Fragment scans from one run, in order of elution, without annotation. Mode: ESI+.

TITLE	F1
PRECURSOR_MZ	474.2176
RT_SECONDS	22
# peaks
86.096[0.31]
87.101[0.04]
132.101[1.00]
133.104[0.11]
136.058[0.02]
201.124[0.03]
END

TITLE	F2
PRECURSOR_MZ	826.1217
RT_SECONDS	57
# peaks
188.070[0.30]
189.071[0.04]
205.096[0.16]
206.096[0.02]
622.029[1.00]
623.027[0.15]
624.033[0.03]
644.013[0.03]
END

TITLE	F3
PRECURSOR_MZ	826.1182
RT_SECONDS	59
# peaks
146.062[0.02]
188.071[0.27]
203.050[0.06]
205.096[0.20]
622.030[1.00]
623.031[0.17]
624.026[0.03]
644.018[0.05]
END

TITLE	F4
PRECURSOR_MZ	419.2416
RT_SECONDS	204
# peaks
86.096[0.45]
110.070[1.00]
153.101[0.37]
157.133[0.68]
166.060[0.26]
175.118[0.53]
178.133[0.19]
201.104[0.25]
223.154[0.58]
269.106[0.52]
288.203[0.25]
327.182[0.29]
366.161[0.23]
408.235[0.29]
END

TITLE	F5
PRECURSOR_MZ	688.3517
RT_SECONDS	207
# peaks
153.063[0.22]
171.077[0.40]
173.090[0.16]
183.112[0.14]
254.111[0.13]
312.155[1.00]
313.158[0.18]
363.165[0.19]
381.175[0.21]
438.200[0.14]
464.213[0.54]
482.225[0.47]
483.226[0.15]
553.260[0.34]
END

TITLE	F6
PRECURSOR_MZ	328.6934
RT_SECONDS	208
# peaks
70.066[0.16]
86.098[0.10]
104.052[0.24]
126.055[0.11]
129.101[0.19]
130.068[0.15]
130.086[0.20]
147.111[0.24]
157.133[0.08]
175.088[0.24]
226.154[0.12]
240.169[0.11]
244.165[1.00]
245.166[0.14]
END

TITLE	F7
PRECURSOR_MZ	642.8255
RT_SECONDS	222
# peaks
70.066[0.08]
155.081[0.13]
205.081[0.06]
215.093[0.04]
286.151[0.04]
302.134[1.00]
303.136[0.17]
314.169[0.06]
399.230[0.04]
401.207[0.05]
469.225[0.04]
528.281[0.05]
602.023[0.13]
629.325[0.05]
END

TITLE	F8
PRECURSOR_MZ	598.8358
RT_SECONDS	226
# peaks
159.076[0.50]
175.119[0.17]
183.148[1.00]
187.071[0.60]
211.143[0.41]
215.138[0.15]
241.117[0.20]
272.132[0.15]
312.190[0.34]
447.263[0.15]
456.266[0.67]
456.772[0.24]
503.297[0.18]
583.323[0.17]
END

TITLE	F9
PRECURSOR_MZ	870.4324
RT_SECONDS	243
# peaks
230.140[0.10]
291.169[0.11]
392.194[0.16]
489.271[0.17]
546.326[0.13]
624.342[0.44]
625.344[0.20]
654.350[1.00]
655.353[0.39]
672.358[0.12]
834.417[0.43]
835.422[0.24]
852.427[0.25]
870.432[0.20]
END

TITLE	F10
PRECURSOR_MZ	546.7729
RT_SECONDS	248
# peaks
141.101[0.32]
169.096[1.00]
183.148[0.35]
188.070[0.25]
211.143[0.53]
240.169[0.14]
265.153[0.24]
268.164[0.72]
282.180[0.69]
283.185[0.16]
353.255[0.25]
381.250[0.38]
433.245[0.68]
434.247[0.16]
END

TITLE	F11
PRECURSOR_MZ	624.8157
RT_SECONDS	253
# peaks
455.985[0.02]
475.993[0.02]
477.989[0.04]
540.005[0.11]
558.017[0.04]
622.029[1.00]
623.032[0.17]
END

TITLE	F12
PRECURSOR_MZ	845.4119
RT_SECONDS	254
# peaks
70.065[0.08]
159.092[0.08]
183.148[0.92]
184.153[0.09]
188.069[0.15]
205.095[0.13]
211.144[0.52]
268.165[0.10]
318.181[0.16]
355.198[0.10]
415.233[0.58]
416.237[0.25]
687.330[0.08]
845.410[1.00]
END

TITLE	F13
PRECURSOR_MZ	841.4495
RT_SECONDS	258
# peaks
86.096[0.56]
183.148[0.35]
201.123[0.44]
211.144[0.34]
229.117[1.00]
245.184[0.92]
358.160[0.83]
415.234[0.34]
471.242[0.36]
598.293[0.75]
598.798[0.45]
719.362[0.72]
719.861[0.62]
841.451[0.58]
END

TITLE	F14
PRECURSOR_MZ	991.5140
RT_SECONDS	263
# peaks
203.084[0.22]
274.120[0.37]
345.152[0.28]
458.228[0.23]
529.210[0.23]
547.219[0.70]
632.306[0.26]
660.302[0.55]
729.328[0.47]
747.336[0.57]
842.402[0.33]
843.410[0.25]
860.416[0.26]
991.516[1.00]
END

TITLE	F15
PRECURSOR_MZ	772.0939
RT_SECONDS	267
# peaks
129.102[0.34]
136.075[0.81]
229.114[0.14]
235.142[1.00]
236.147[0.11]
242.183[0.14]
257.162[0.11]
263.138[0.57]
264.138[0.13]
275.175[0.16]
358.160[0.23]
388.256[0.13]
501.345[0.11]
628.347[0.11]
END

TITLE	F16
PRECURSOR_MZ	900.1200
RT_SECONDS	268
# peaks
120.082[0.08]
216.097[0.07]
226.117[0.08]
323.167[0.07]
331.161[0.26]
395.228[0.09]
411.188[0.05]
428.214[1.00]
429.217[0.24]
526.268[0.08]
575.282[0.08]
673.344[0.05]
798.909[0.05]
799.409[0.07]
END

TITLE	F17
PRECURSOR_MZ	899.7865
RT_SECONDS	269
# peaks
195.109[0.06]
217.082[0.06]
226.118[0.07]
296.158[0.05]
323.169[0.08]
331.161[0.24]
332.166[0.05]
395.224[0.07]
428.214[1.00]
429.219[0.29]
526.272[0.10]
693.842[0.05]
798.913[0.05]
799.405[0.05]
END

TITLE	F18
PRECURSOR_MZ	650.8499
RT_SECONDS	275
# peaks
120.080[0.39]
155.081[0.14]
173.129[0.23]
201.123[0.54]
217.133[0.24]
230.113[1.00]
252.134[0.13]
267.150[0.19]
295.141[0.12]
300.190[0.20]
337.222[0.24]
365.217[0.17]
594.327[0.18]
609.336[0.11]
END

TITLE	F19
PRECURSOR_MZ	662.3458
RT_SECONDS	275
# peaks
169.096[0.76]
183.148[0.25]
211.144[0.54]
268.165[0.91]
279.169[0.26]
282.179[0.90]
353.254[0.43]
381.249[0.65]
415.235[0.22]
528.316[0.24]
546.329[0.30]
622.028[0.38]
659.414[1.00]
660.413[0.53]
END

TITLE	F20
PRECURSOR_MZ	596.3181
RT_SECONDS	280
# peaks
86.097[0.50]
132.101[0.15]
143.079[0.15]
173.128[1.00]
174.130[0.13]
175.089[0.13]
201.123[0.94]
203.083[0.24]
245.185[0.18]
272.159[0.64]
273.160[0.11]
274.121[0.24]
403.196[0.15]
474.236[0.16]
END

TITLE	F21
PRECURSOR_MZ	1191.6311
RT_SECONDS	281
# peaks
272.161[0.22]
403.198[0.22]
474.237[0.35]
545.275[0.41]
729.326[0.21]
747.335[0.58]
748.334[0.20]
860.422[0.76]
861.419[0.34]
929.442[0.22]
947.449[0.26]
1042.523[0.33]
1060.535[0.21]
1191.632[1.00]
END

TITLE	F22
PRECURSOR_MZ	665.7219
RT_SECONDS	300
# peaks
86.096[0.04]
136.077[0.05]
230.113[0.05]
231.166[0.13]
249.160[0.08]
258.107[0.05]
277.151[0.06]
292.132[0.07]
405.208[0.07]
510.801[0.04]
622.029[1.00]
623.032[0.13]
END

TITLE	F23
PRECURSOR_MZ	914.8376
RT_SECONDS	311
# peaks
226.118[0.27]
227.102[0.74]
249.126[0.24]
326.170[0.49]
340.161[0.47]
342.182[0.25]
453.242[0.58]
455.263[0.38]
475.221[1.00]
476.223[0.23]
583.323[0.91]
584.329[0.36]
638.352[0.42]
653.361[0.87]
END

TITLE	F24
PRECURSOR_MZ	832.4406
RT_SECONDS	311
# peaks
169.132[0.26]
227.101[0.30]
310.141[0.26]
381.212[0.45]
409.207[1.00]
410.211[0.23]
455.266[0.21]
475.221[0.43]
480.283[0.21]
508.276[0.79]
509.277[0.27]
583.326[0.56]
584.328[0.22]
607.345[0.27]
END

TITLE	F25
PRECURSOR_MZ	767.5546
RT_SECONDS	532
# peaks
120.961[0.05]
164.006[0.21]
184.073[0.07]
293.211[0.06]
395.277[1.00]
396.278[0.27]
397.284[0.05]
603.534[0.18]
625.517[0.20]
626.526[0.10]
627.523[0.08]
629.479[0.13]
723.488[0.07]
767.546[0.05]
END

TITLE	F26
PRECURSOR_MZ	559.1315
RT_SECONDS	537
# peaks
223.063[0.09]
224.062[0.05]
225.040[0.06]
225.059[0.05]
226.042[0.04]
227.041[0.04]
283.046[0.04]
286.008[0.04]
299.058[0.04]
301.059[0.07]
355.063[0.04]
357.066[0.12]
358.063[0.04]
559.132[1.00]
END

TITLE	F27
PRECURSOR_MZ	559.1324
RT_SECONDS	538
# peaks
223.063[0.08]
225.056[0.07]
226.041[0.04]
227.037[0.06]
285.011[0.04]
286.010[0.05]
299.062[0.09]
300.062[0.07]
301.058[0.07]
355.070[0.04]
357.067[0.08]
358.064[0.04]
361.030[0.05]
559.130[1.00]
END

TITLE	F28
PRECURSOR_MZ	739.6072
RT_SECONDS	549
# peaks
83.088[0.03]
95.085[0.03]
120.964[0.03]
184.072[0.02]
247.241[0.04]
265.251[0.08]
308.293[0.03]
339.285[0.04]
381.298[0.50]
382.300[0.12]
599.505[0.04]
601.518[0.02]
603.535[1.00]
604.540[0.10]
END

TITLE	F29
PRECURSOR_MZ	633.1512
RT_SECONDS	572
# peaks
223.064[0.08]
225.056[0.06]
285.007[0.04]
286.011[0.04]
287.008[0.04]
299.064[0.08]
300.060[0.04]
301.058[0.05]
355.070[0.11]
356.072[0.08]
357.067[0.17]
358.066[0.05]
431.087[0.04]
633.150[1.00]
END

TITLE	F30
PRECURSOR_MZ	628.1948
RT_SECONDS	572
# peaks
223.064[0.52]
225.041[0.29]
281.050[0.12]
285.009[0.43]
297.084[0.10]
299.061[0.56]
300.063[0.16]
301.058[0.10]
355.069[1.00]
356.069[0.40]
357.067[0.16]
359.027[0.27]
371.102[0.23]
373.089[0.10]
END

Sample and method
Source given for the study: food fermentation metagenome
Mass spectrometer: maXis
Preparation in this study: Standard ethanol extraction; C18 reversed-phase UHPLC, Bruker maXis Impact QTOF, positive polarity LC-MS/MS.
Sample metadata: method: C18 RP-UHPLC, positive polarity, maXis Impact; food category: Infant_formula_NFS; extract: ethanol
Data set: GFOP - Food - Plate18 fermentedLQ
